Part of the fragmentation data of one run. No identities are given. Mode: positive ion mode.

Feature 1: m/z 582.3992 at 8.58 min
ms2 <- data.frame(mz = c(95.085, 115.113, 133.086, 137.132, 173.155, 180.180, 186.115, 189.140, 345.349, 523.430, 561.497, 562.504, 563.452, 571.906, 579.501, 580.336, 580.438, 582.403),
  intensity = c(8, 4, 5, 5, 3, 3, 3, 4, 5, 4, 6, 3, 3, 3, 4, 4, 4, 100))

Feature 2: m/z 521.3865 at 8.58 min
ms2 <- data.frame(mz = c(81.073, 103.075, 111.118, 117.089, 153.125, 166.128, 167.052, 175.134, 197.123, 234.176, 249.167, 270.322, 312.318, 369.282, 446.059, 459.331, 493.242, 521.385),
  intensity = c(11, 8, 10, 11, 10, 13, 10, 14, 9, 9, 9, 11, 9, 9, 10, 9, 11, 100))

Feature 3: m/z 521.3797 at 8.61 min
ms2 <- data.frame(mz = c(101.059, 123.115, 176.817, 215.131, 226.247, 255.233, 258.156, 264.274, 268.974, 299.187, 311.293, 313.168, 323.133, 365.372, 395.209, 459.879, 504.442, 521.377),
  intensity = c(17, 19, 19, 15, 17, 15, 13, 20, 16, 13, 14, 16, 30, 15, 15, 17, 13, 100))

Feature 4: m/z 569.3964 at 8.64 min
ms2 <- data.frame(mz = c(81.032, 87.045, 117.090, 130.087, 173.155, 185.121, 189.115, 206.142, 214.157, 227.202, 233.178, 282.274, 283.181, 310.309, 311.313, 350.259, 494.316, 500.830),
  intensity = c(69, 70, 81, 60, 92, 45, 54, 63, 98, 100, 42, 49, 66, 62, 45, 42, 43, 49))

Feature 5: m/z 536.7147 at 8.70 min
ms2 <- data.frame(mz = c(81.037, 97.067, 117.089, 118.094, 137.112, 175.133, 186.120, 215.142, 233.174, 240.889, 257.185, 282.282, 283.278, 299.069, 339.320, 355.069, 471.425, 533.381),
  intensity = c(10, 14, 19, 8, 11, 8, 10, 15, 32, 8, 8, 100, 13, 8, 35, 10, 8, 20))

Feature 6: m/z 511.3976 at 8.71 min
ms2 <- data.frame(mz = c(83.079, 86.096, 99.113, 101.093, 115.074, 118.091, 137.059, 177.153, 181.109, 239.147, 254.275, 256.258, 283.254, 301.050, 509.228, 509.515, 509.590, 511.395),
  intensity = c(11, 6, 8, 7, 7, 8, 7, 10, 10, 8, 7, 22, 9, 8, 14, 17, 10, 100))

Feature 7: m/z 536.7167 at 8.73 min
ms2 <- data.frame(mz = c(87.043, 117.090, 118.091, 146.110, 159.139, 175.133, 186.127, 200.081, 215.145, 221.154, 233.178, 255.154, 282.281, 299.304, 339.327, 371.101, 389.249, 533.390),
  intensity = c(11, 66, 18, 14, 14, 44, 31, 10, 23, 10, 14, 11, 100, 12, 10, 13, 21, 11))

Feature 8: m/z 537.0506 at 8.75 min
ms2 <- data.frame(mz = c(81.029, 87.043, 99.080, 101.095, 114.995, 117.090, 175.132, 186.122, 215.125, 281.298, 282.285, 283.282, 291.213, 299.302, 355.069, 363.160, 448.298, 475.383),
  intensity = c(21, 16, 15, 10, 10, 40, 39, 15, 20, 31, 100, 34, 17, 17, 11, 12, 13, 22))

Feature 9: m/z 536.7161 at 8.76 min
ms2 <- data.frame(mz = c(81.030, 101.095, 117.091, 157.122, 175.131, 181.124, 186.126, 223.061, 233.172, 281.294, 282.279, 283.287, 299.299, 311.296, 331.735, 371.101, 389.249, 402.981),
  intensity = c(35, 9, 79, 15, 28, 9, 35, 18, 32, 30, 100, 9, 10, 19, 9, 9, 10, 9))

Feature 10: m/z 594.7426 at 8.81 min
ms2 <- data.frame(mz = c(87.042, 117.052, 117.090, 173.156, 175.134, 182.120, 186.128, 200.129, 215.127, 234.185, 244.167, 255.242, 291.213, 310.314, 311.315, 313.201, 332.238, 592.480),
  intensity = c(34, 43, 46, 61, 55, 36, 33, 38, 48, 34, 66, 76, 49, 100, 42, 42, 38, 46))

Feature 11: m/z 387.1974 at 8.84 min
ms2 <- data.frame(mz = c(81.071, 83.088, 134.091, 191.071, 192.096, 193.053, 201.168, 212.166, 297.163, 302.258, 304.169, 341.201, 342.202, 369.271, 385.108, 385.248, 385.347, 387.199),
  intensity = c(8, 7, 7, 6, 10, 12, 5, 8, 6, 9, 6, 11, 7, 9, 6, 12, 6, 100))

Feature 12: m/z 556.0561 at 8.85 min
ms2 <- data.frame(mz = c(99.081, 117.092, 124.089, 175.134, 186.122, 233.179, 252.120, 254.144, 273.177, 499.323, 553.409, 553.847, 554.410),
  intensity = c(3, 12, 7, 4, 10, 3, 3, 3, 4, 3, 100, 3, 66))

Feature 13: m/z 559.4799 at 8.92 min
ms2 <- data.frame(mz = c(81.067, 117.091, 124.089, 131.085, 175.128, 186.124, 196.961, 199.030, 215.145, 219.216, 273.187, 282.289, 344.752, 515.325, 541.455, 545.785, 556.559, 557.531),
  intensity = c(8, 100, 28, 11, 28, 13, 7, 7, 32, 7, 9, 9, 7, 7, 9, 8, 7, 11))

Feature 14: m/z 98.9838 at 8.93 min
ms2 <- data.frame(mz = c(98.065, 98.985, 99.052),
  intensity = c(5, 100, 16))

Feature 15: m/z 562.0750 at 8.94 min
ms2 <- data.frame(mz = c(117.092, 175.131, 186.122, 206.147, 244.166, 281.297, 282.280, 283.282, 299.309, 309.329, 310.311, 311.320, 327.339, 361.325, 559.386, 559.476, 560.374, 560.467),
  intensity = c(23, 9, 10, 6, 7, 16, 100, 11, 15, 15, 88, 7, 11, 5, 23, 17, 10, 12))

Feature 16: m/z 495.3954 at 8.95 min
ms2 <- data.frame(mz = c(80.975, 98.984, 99.083, 116.996, 163.915, 212.110, 219.212, 261.086, 267.174, 307.108, 370.900, 435.361, 453.301, 457.345, 477.372, 492.438, 493.220, 493.422),
  intensity = c(6, 100, 6, 5, 6, 5, 4, 10, 18, 5, 5, 14, 6, 5, 4, 4, 5, 4))

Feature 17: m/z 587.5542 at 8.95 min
ms2 <- data.frame(mz = c(81.071, 101.041, 117.092, 135.117, 160.109, 197.126, 204.137, 233.183, 269.236, 310.320, 315.272, 409.198, 485.346, 557.999, 584.305, 585.479, 586.042, 587.548),
  intensity = c(8, 10, 18, 12, 19, 8, 8, 9, 9, 9, 8, 8, 10, 12, 17, 17, 8, 100))

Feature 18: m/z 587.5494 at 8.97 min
ms2 <- data.frame(mz = c(83.051, 95.084, 100.075, 111.113, 117.090, 131.089, 135.080, 168.000, 175.130, 186.129, 199.134, 233.173, 280.222, 331.030, 336.256, 585.472, 586.036, 587.552),
  intensity = c(4, 4, 5, 4, 5, 4, 5, 4, 6, 8, 5, 5, 6, 6, 5, 13, 9, 100))

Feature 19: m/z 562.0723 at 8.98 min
ms2 <- data.frame(mz = c(175.127, 186.126, 215.148, 281.295, 282.280, 283.284, 299.303, 309.329, 310.312, 311.314, 327.336, 559.390, 559.471, 560.384),
  intensity = c(3, 8, 4, 12, 79, 5, 12, 16, 100, 9, 18, 11, 5, 4))

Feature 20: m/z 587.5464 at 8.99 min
ms2 <- data.frame(mz = c(87.042, 99.081, 117.093, 121.101, 146.103, 175.135, 180.113, 283.260, 283.288, 287.954, 324.255, 389.244, 531.242, 559.040, 572.471, 585.231, 586.041, 587.548),
  intensity = c(11, 6, 12, 5, 7, 7, 5, 7, 7, 6, 5, 6, 7, 5, 5, 5, 6, 100))

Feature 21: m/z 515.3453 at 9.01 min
ms2 <- data.frame(mz = c(112.033, 121.100, 152.100, 161.119, 187.151, 192.098, 219.910, 228.232, 256.265, 295.132, 307.100, 412.120, 492.294, 501.314, 512.507, 513.341, 513.398, 515.353),
  intensity = c(12, 6, 9, 6, 8, 7, 6, 7, 7, 6, 7, 6, 6, 7, 13, 10, 6, 100))

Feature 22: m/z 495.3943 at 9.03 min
ms2 <- data.frame(mz = c(87.044, 98.985, 116.992, 175.133, 177.110, 267.172, 268.184, 278.809, 284.771, 285.812, 297.240, 375.228, 435.285, 435.358, 441.291, 493.192, 493.225, 493.557),
  intensity = c(6, 100, 7, 5, 3, 12, 3, 4, 4, 3, 3, 4, 5, 27, 3, 4, 6, 3))

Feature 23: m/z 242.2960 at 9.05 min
ms2 <- data.frame(mz = c(85.101, 91.056, 179.107, 185.079, 207.972),
  intensity = c(100, 19, 20, 19, 36))

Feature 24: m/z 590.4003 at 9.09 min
ms2 <- data.frame(mz = c(87.045, 99.081, 117.089, 157.097, 173.132, 175.132, 198.916, 213.163, 227.214, 310.308, 352.248, 422.946, 512.652, 531.230, 587.320, 587.547, 588.552, 590.393),
  intensity = c(12, 7, 21, 6, 7, 20, 6, 7, 7, 22, 8, 6, 8, 7, 8, 100, 59, 24))

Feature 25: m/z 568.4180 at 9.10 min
ms2 <- data.frame(mz = c(117.091, 175.133, 204.155, 233.176, 281.296, 282.280, 283.284, 299.306, 300.305, 309.324, 310.312, 311.314, 312.319, 327.336, 328.340, 565.568, 566.569),
  intensity = c(12, 11, 4, 7, 17, 72, 16, 20, 6, 12, 71, 17, 4, 17, 5, 100, 49))

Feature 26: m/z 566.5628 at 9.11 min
ms2 <- data.frame(mz = c(117.091, 175.134, 233.177, 281.297, 282.280, 283.282, 299.307, 300.310, 309.326, 310.311, 311.314, 327.337, 566.568),
  intensity = c(8, 4, 4, 12, 100, 16, 22, 4, 12, 85, 15, 19, 30))

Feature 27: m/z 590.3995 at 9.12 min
ms2 <- data.frame(mz = c(81.032, 117.090, 133.088, 157.105, 175.135, 215.154, 247.834, 308.249, 310.310, 311.324, 443.330, 475.201, 587.451, 587.549, 588.411, 588.494, 588.556, 590.405),
  intensity = c(8, 9, 7, 7, 10, 7, 14, 8, 11, 14, 7, 7, 7, 100, 10, 8, 34, 42))

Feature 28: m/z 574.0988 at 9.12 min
ms2 <- data.frame(mz = c(81.031, 89.061, 115.076, 117.091, 121.064, 137.101, 175.131, 186.124, 190.914, 215.145, 233.176, 241.108, 244.168, 291.215, 313.199, 367.271, 429.285, 456.312),
  intensity = c(49, 8, 12, 100, 11, 8, 36, 10, 8, 19, 41, 8, 17, 25, 12, 8, 11, 9))

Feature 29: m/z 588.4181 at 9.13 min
ms2 <- data.frame(mz = c(81.031, 83.087, 117.089, 186.133, 205.143, 228.818, 233.175, 238.132, 244.159, 318.168, 329.956, 331.201, 409.268, 417.255, 437.231, 531.258, 542.498, 586.037),
  intensity = c(41, 49, 100, 68, 57, 46, 54, 49, 50, 41, 43, 46, 44, 44, 44, 47, 54, 47))

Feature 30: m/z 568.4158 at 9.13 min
ms2 <- data.frame(mz = c(108.086, 117.090, 146.115, 175.132, 204.152, 233.173, 281.293, 282.278, 283.283, 299.307, 300.304, 309.329, 310.311, 311.313, 327.338, 328.341, 565.567, 566.570),
  intensity = c(3, 17, 6, 16, 3, 7, 20, 80, 22, 15, 7, 11, 94, 27, 14, 4, 100, 70))

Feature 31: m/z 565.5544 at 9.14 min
ms2 <- data.frame(mz = c(117.092, 146.113, 175.134, 281.294, 282.279, 283.282, 299.308, 300.309, 309.328, 310.311, 311.313, 312.318, 327.339, 328.343),
  intensity = c(10, 3, 5, 13, 99, 23, 21, 4, 15, 100, 20, 4, 11, 4))

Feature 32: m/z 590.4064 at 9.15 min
ms2 <- data.frame(mz = c(81.029, 115.073, 117.090, 177.119, 186.123, 247.824, 255.160, 273.182, 291.214, 310.310, 371.239, 503.316, 587.554, 588.379, 588.414, 588.554, 588.889, 590.402),
  intensity = c(10, 9, 29, 6, 15, 7, 7, 8, 10, 19, 9, 6, 100, 10, 8, 52, 13, 94))

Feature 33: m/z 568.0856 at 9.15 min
ms2 <- data.frame(mz = c(117.093, 175.134, 233.178, 281.295, 282.280, 283.283, 284.284, 299.308, 309.326, 310.311, 311.315, 327.340, 328.342, 565.566, 566.569),
  intensity = c(9, 13, 5, 18, 100, 32, 3, 21, 17, 87, 24, 21, 5, 68, 41))

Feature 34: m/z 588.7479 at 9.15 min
ms2 <- data.frame(mz = c(81.031, 97.064, 101.058, 109.103, 117.092, 170.121, 175.131, 177.122, 204.151, 233.176, 238.160, 239.090, 305.881, 310.309, 447.287, 555.348, 575.242, 585.387),
  intensity = c(100, 51, 43, 60, 53, 42, 51, 41, 39, 38, 70, 39, 55, 90, 44, 39, 61, 42))

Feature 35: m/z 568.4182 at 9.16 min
ms2 <- data.frame(mz = c(101.095, 117.091, 175.133, 204.152, 233.177, 281.298, 282.280, 283.283, 291.218, 299.305, 309.326, 310.312, 311.315, 312.319, 327.337, 565.450, 565.566, 566.571),
  intensity = c(4, 13, 16, 4, 6, 11, 57, 17, 3, 22, 15, 81, 18, 4, 17, 4, 100, 47))

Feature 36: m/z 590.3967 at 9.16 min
ms2 <- data.frame(mz = c(87.043, 131.072, 137.135, 175.134, 186.123, 302.705, 305.228, 310.312, 311.258, 311.314, 325.215, 352.250, 447.283, 587.547, 588.393, 588.550, 588.735, 590.402),
  intensity = c(8, 7, 8, 11, 17, 14, 6, 25, 6, 8, 6, 8, 9, 89, 6, 29, 6, 100))

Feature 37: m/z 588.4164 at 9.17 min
ms2 <- data.frame(mz = c(87.043, 117.090, 168.176, 209.115, 233.180, 247.840, 267.179, 285.956, 302.223, 325.273, 344.987, 352.263, 402.958, 427.260, 431.363, 585.444, 585.470, 586.034),
  intensity = c(35, 100, 27, 29, 49, 35, 29, 35, 35, 31, 36, 40, 31, 27, 24, 25, 25, 35))

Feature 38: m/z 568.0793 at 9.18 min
ms2 <- data.frame(mz = c(117.092, 175.134, 233.173, 281.297, 282.280, 283.284, 284.285, 299.307, 300.307, 309.328, 310.310, 311.260, 311.316, 312.314, 327.337, 328.333, 565.568, 566.570),
  intensity = c(17, 8, 6, 17, 96, 20, 3, 20, 7, 17, 100, 4, 23, 6, 21, 6, 88, 52))

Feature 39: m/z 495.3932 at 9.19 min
ms2 <- data.frame(mz = c(89.060, 98.984, 116.997, 125.135, 137.004, 157.126, 223.115, 239.152, 267.174, 435.360, 436.360, 457.331, 457.365, 465.384, 475.409, 476.356, 493.223, 493.559),
  intensity = c(4, 100, 5, 3, 4, 7, 3, 5, 17, 25, 6, 6, 5, 4, 5, 5, 4, 4))

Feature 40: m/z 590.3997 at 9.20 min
ms2 <- data.frame(mz = c(88.054, 115.073, 117.090, 118.083, 175.133, 186.124, 207.127, 215.152, 292.238, 310.310, 327.342, 469.256, 563.370, 587.291, 587.553, 588.515, 588.557, 590.406),
  intensity = c(6, 11, 8, 7, 7, 23, 6, 8, 6, 16, 16, 5, 7, 7, 100, 8, 52, 29))

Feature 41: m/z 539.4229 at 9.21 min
ms2 <- data.frame(mz = c(87.042, 109.101, 264.275, 266.998, 281.298, 282.279, 283.282, 284.276, 299.304, 300.314, 310.313, 366.160, 452.715, 479.238, 520.498, 524.491, 536.610, 537.531),
  intensity = c(16, 9, 15, 8, 13, 100, 22, 8, 15, 18, 13, 10, 8, 9, 16, 12, 10, 60))

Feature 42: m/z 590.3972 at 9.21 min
ms2 <- data.frame(mz = c(81.031, 99.080, 117.091, 157.122, 175.129, 186.127, 233.175, 247.843, 255.093, 261.945, 310.314, 310.366, 311.323, 327.337, 587.550, 588.399, 588.551, 590.393),
  intensity = c(8, 12, 11, 8, 21, 9, 15, 12, 7, 7, 13, 8, 8, 10, 100, 16, 56, 79))

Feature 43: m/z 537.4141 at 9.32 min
ms2 <- data.frame(mz = c(101.077, 109.096, 198.044, 198.911, 251.141, 281.297, 282.279, 283.285, 284.285, 299.310, 311.267, 371.098, 430.781, 479.317, 492.543, 534.436, 535.310, 537.414),
  intensity = c(3, 3, 2, 2, 2, 2, 23, 5, 2, 3, 2, 2, 2, 2, 2, 3, 2, 100))

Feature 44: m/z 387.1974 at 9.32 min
ms2 <- data.frame(mz = c(80.946, 125.089, 147.081, 165.153, 208.069, 283.149, 283.266, 297.135, 339.341, 341.197, 359.029, 371.211, 372.244, 385.170, 385.250, 385.285, 387.199),
  intensity = c(5, 4, 8, 4, 5, 9, 7, 3, 8, 7, 5, 8, 8, 4, 11, 8, 100))

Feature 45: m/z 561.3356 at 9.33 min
ms2 <- data.frame(mz = c(103.072, 116.003, 124.086, 166.085, 166.126, 177.136, 227.200, 249.192, 281.292, 282.280, 299.305, 310.313, 353.315, 401.049, 449.374, 515.320, 559.259, 559.381),
  intensity = c(6, 8, 24, 6, 8, 7, 16, 6, 13, 100, 11, 98, 7, 7, 7, 9, 7, 42))

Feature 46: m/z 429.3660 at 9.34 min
ms2 <- data.frame(mz = c(140.062, 144.917, 165.091, 166.092, 167.072, 177.087, 179.110, 201.124, 205.120, 219.141, 229.218, 264.855, 289.260, 313.257, 411.368, 415.247, 427.301, 429.371),
  intensity = c(10, 8, 29, 8, 9, 8, 8, 8, 15, 23, 14, 12, 8, 8, 10, 8, 100, 92))

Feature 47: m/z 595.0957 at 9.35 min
ms2 <- data.frame(mz = c(81.033, 87.045, 89.058, 108.084, 117.092, 137.108, 157.103, 175.131, 186.126, 204.150, 233.175, 244.170, 262.192, 291.225, 310.311, 349.253, 447.292, 593.593),
  intensity = c(25, 13, 11, 20, 100, 22, 13, 75, 26, 11, 45, 25, 16, 16, 23, 18, 11, 29))

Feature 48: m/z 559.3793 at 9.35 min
ms2 <- data.frame(mz = c(124.087, 181.082, 190.899, 192.144, 217.095, 226.259, 270.277, 363.266, 420.383, 426.338, 520.504, 538.533, 539.525, 556.525, 557.379, 557.441, 557.522, 559.381),
  intensity = c(30, 9, 9, 9, 9, 12, 18, 9, 10, 9, 12, 11, 29, 42, 11, 9, 16, 100))

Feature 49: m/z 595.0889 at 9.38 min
ms2 <- data.frame(mz = c(81.030, 87.044, 99.082, 108.086, 115.077, 117.091, 175.134, 186.125, 215.145, 233.142, 233.177, 291.217, 310.313, 313.197, 327.344, 429.292, 505.336, 593.579),
  intensity = c(23, 15, 16, 22, 19, 83, 100, 51, 43, 14, 49, 30, 45, 19, 18, 14, 22, 22))

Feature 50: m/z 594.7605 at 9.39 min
ms2 <- data.frame(mz = c(87.042, 99.078, 115.072, 117.092, 118.092, 137.105, 157.122, 175.133, 176.135, 185.126, 186.123, 215.145, 233.180, 235.184, 291.211, 310.310, 311.319, 447.308),
  intensity = c(19, 22, 21, 100, 17, 44, 20, 60, 18, 17, 25, 27, 73, 17, 25, 35, 19, 17))

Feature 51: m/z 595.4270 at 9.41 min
ms2 <- data.frame(mz = c(81.031, 99.078, 101.091, 117.092, 146.115, 166.128, 175.135, 186.120, 195.148, 231.165, 233.170, 310.317, 311.314, 327.327, 445.279, 483.348, 487.322, 593.609),
  intensity = c(13, 22, 12, 100, 14, 15, 12, 26, 10, 11, 28, 19, 11, 11, 13, 13, 12, 19))

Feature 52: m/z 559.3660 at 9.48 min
ms2 <- data.frame(mz = c(87.042, 101.094, 124.086, 137.109, 220.886, 284.294, 406.422, 465.349, 515.332, 516.329, 538.525, 539.512, 548.959, 556.034, 556.531, 557.407, 557.457, 557.528),
  intensity = c(34, 26, 61, 23, 21, 38, 22, 25, 31, 31, 61, 42, 22, 25, 100, 23, 22, 58))

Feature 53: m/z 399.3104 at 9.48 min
ms2 <- data.frame(mz = c(185.883, 197.193, 283.165, 304.123, 350.794, 379.308, 397.182, 397.414),
  intensity = c(40, 56, 68, 52, 94, 84, 100, 42))

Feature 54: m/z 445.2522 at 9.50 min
ms2 <- data.frame(mz = c(85.099, 149.024, 175.149, 205.116, 223.068, 227.913, 241.785, 252.178, 279.080, 324.991, 341.209, 369.346, 385.221, 399.226, 402.217, 417.372, 443.295, 443.334),
  intensity = c(10, 11, 16, 10, 18, 11, 16, 17, 11, 11, 18, 11, 13, 24, 12, 26, 43, 100))

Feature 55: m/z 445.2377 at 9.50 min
ms2 <- data.frame(mz = c(162.070, 177.096, 178.133, 204.192, 223.109, 230.946, 234.004, 254.192, 278.111, 345.000, 399.234, 405.203, 427.217, 429.321, 442.316, 443.295, 443.333, 445.242),
  intensity = c(5, 5, 4, 4, 5, 4, 4, 7, 4, 4, 9, 5, 5, 4, 5, 14, 33, 100))

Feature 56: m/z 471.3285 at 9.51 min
ms2 <- data.frame(mz = c(89.060, 123.008, 144.098, 187.145, 247.833, 251.183, 337.269, 350.276, 408.422, 459.315, 469.168, 469.212, 469.242, 469.323, 469.389, 471.331),
  intensity = c(9, 6, 9, 6, 6, 5, 6, 5, 5, 5, 7, 5, 7, 7, 12, 100))

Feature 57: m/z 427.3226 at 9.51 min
ms2 <- data.frame(mz = c(90.982, 165.093, 173.135, 199.095, 200.117, 229.160, 245.189, 255.251, 283.204, 307.185, 385.362, 386.351, 387.344, 407.367, 425.215, 425.282),
  intensity = c(100, 72, 65, 95, 51, 49, 56, 77, 49, 63, 46, 74, 49, 46, 56, 51))

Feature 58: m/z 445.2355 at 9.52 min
ms2 <- data.frame(mz = c(107.972, 145.100, 165.104, 179.108, 245.142, 275.123, 338.116, 347.162, 353.169, 353.222, 355.164, 355.242, 399.239, 400.236, 415.332, 442.410, 443.325, 445.239),
  intensity = c(8, 7, 8, 5, 8, 7, 5, 5, 5, 7, 5, 5, 18, 10, 7, 8, 50, 100))

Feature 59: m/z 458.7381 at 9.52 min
ms2 <- data.frame(mz = c(83.085, 120.969, 137.011, 145.991, 155.022, 240.273, 272.077, 336.177, 354.244, 401.421, 413.259, 456.202, 456.325),
  intensity = c(60, 71, 56, 50, 50, 44, 58, 54, 69, 60, 42, 33, 100))

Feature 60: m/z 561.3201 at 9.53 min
ms2 <- data.frame(mz = c(87.047, 124.087, 125.088, 166.089, 227.121, 281.303, 282.276, 282.305, 299.312, 309.331, 310.312, 458.280, 515.318, 557.539, 559.306, 559.380, 559.510, 561.326),
  intensity = c(6, 31, 9, 6, 6, 10, 17, 6, 12, 5, 33, 7, 11, 6, 8, 83, 13, 100))

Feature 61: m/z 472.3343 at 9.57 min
ms2 <- data.frame(mz = c(98.983, 107.084, 263.234, 307.113, 342.126, 397.271, 410.271, 430.047, 463.313, 469.251, 469.320, 469.393, 472.332),
  intensity = c(75, 32, 29, 19, 23, 33, 19, 18, 18, 50, 16, 18, 100))

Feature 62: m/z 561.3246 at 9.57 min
ms2 <- data.frame(mz = c(87.046, 120.087, 124.086, 125.075, 175.120, 282.256, 282.281, 283.281, 289.181, 310.313, 357.151, 363.796, 457.054, 513.385, 515.312, 559.384, 559.512, 561.331),
  intensity = c(8, 9, 25, 8, 8, 16, 40, 10, 11, 26, 10, 12, 8, 11, 12, 100, 29, 89))

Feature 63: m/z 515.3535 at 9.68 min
ms2 <- data.frame(mz = c(99.054, 99.073, 127.133, 141.165, 204.126, 210.122, 211.098, 246.084, 256.265, 257.269, 269.863, 283.262, 347.112, 390.765, 470.360, 512.375, 513.302, 515.351),
  intensity = c(4, 5, 5, 5, 6, 5, 6, 5, 9, 5, 5, 7, 5, 5, 7, 8, 4, 100))

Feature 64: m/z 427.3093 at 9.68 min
ms2 <- data.frame(mz = c(80.948, 133.096, 139.081, 159.126, 164.069, 165.090, 190.909, 191.104, 233.176, 257.255, 309.158, 345.278, 357.298, 380.310, 425.228, 425.302, 427.305),
  intensity = c(5, 4, 6, 3, 3, 10, 6, 5, 5, 3, 3, 3, 3, 4, 5, 6, 100))

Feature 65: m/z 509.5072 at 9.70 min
ms2 <- data.frame(mz = c(85.103, 152.089, 226.219, 254.252, 281.297, 282.281, 283.265, 283.290, 299.242, 300.303, 331.244, 422.362, 451.214, 506.344, 507.286, 507.327, 507.820, 509.510),
  intensity = c(9, 13, 18, 53, 23, 66, 11, 14, 8, 9, 9, 14, 12, 10, 10, 17, 8, 100))

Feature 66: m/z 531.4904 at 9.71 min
ms2 <- data.frame(mz = c(115.965, 192.898, 209.152, 218.912, 262.213, 265.186, 265.261, 270.318, 282.278, 342.280, 361.150, 363.074, 367.199, 473.390, 487.381, 528.371, 529.371, 531.487),
  intensity = c(5, 10, 7, 7, 10, 7, 6, 6, 7, 8, 6, 9, 8, 6, 6, 10, 6, 100))

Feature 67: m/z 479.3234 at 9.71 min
ms2 <- data.frame(mz = c(98.983, 100.985, 116.998, 124.934, 142.899, 145.083, 188.905, 191.902, 208.913, 250.858, 311.117, 311.146, 315.174, 421.230, 435.373, 436.375, 477.173, 479.320),
  intensity = c(76, 8, 13, 6, 9, 8, 8, 6, 7, 6, 6, 6, 6, 6, 6, 15, 6, 100))

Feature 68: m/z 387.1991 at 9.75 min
ms2 <- data.frame(mz = c(119.088, 125.082, 146.114, 239.821, 242.109, 253.211, 297.146, 341.191, 384.295, 385.143, 385.256, 387.201),
  intensity = c(5, 6, 6, 4, 4, 6, 4, 28, 8, 6, 33, 100))

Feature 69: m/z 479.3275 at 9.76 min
ms2 <- data.frame(mz = c(98.983, 116.990, 124.936, 129.079, 142.953, 205.980, 267.175, 311.131, 327.149, 419.005, 435.352, 436.326, 477.295, 479.322),
  intensity = c(31, 6, 6, 7, 9, 6, 5, 16, 6, 7, 7, 6, 8, 100))

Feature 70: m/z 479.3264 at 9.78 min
ms2 <- data.frame(mz = c(80.946, 98.984, 124.938, 142.048, 162.905, 166.053, 203.129, 207.100, 227.207, 261.155, 267.174, 311.143, 313.927, 365.159, 375.213, 435.375, 476.288, 479.323),
  intensity = c(4, 40, 9, 3, 5, 3, 4, 6, 7, 4, 4, 8, 4, 4, 5, 4, 5, 100))

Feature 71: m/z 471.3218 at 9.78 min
ms2 <- data.frame(mz = c(92.053, 193.083, 266.097, 300.971, 339.219, 355.192, 367.138, 424.336, 425.296, 425.327, 426.273, 433.023, 468.541, 469.042, 469.157, 469.212, 469.238, 471.325),
  intensity = c(5, 4, 5, 3, 4, 4, 3, 5, 7, 5, 5, 4, 5, 5, 8, 4, 5, 100))

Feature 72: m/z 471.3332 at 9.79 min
ms2 <- data.frame(mz = c(168.976, 203.125, 245.113, 284.822, 296.318, 302.985, 372.982, 384.732, 407.192, 423.324, 429.079, 451.369, 464.331, 468.469, 468.944, 469.351, 471.329),
  intensity = c(5, 4, 5, 8, 3, 4, 6, 4, 4, 5, 3, 4, 6, 7, 3, 3, 100))

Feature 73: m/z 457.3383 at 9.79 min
ms2 <- data.frame(mz = c(80.946, 115.073, 143.084, 183.063, 190.901, 243.125, 263.183, 287.107, 317.199, 321.256, 322.178, 372.964, 412.268, 455.242, 455.390, 457.342),
  intensity = c(6, 5, 8, 7, 5, 13, 8, 9, 8, 7, 5, 4, 6, 6, 7, 100))

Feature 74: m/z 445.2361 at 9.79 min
ms2 <- data.frame(mz = c(123.082, 169.085, 277.178, 315.170, 325.294, 345.176, 392.184, 397.258, 399.236, 400.249, 401.150, 427.359, 428.357, 442.245, 443.148, 443.331, 445.240),
  intensity = c(6, 5, 4, 7, 4, 4, 4, 7, 14, 3, 4, 7, 4, 4, 8, 32, 100))

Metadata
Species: Homo sapiens
Acquired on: maXis
Study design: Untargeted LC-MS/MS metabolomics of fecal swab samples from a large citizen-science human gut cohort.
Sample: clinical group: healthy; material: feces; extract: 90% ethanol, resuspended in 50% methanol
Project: AmericanGut3K dataset
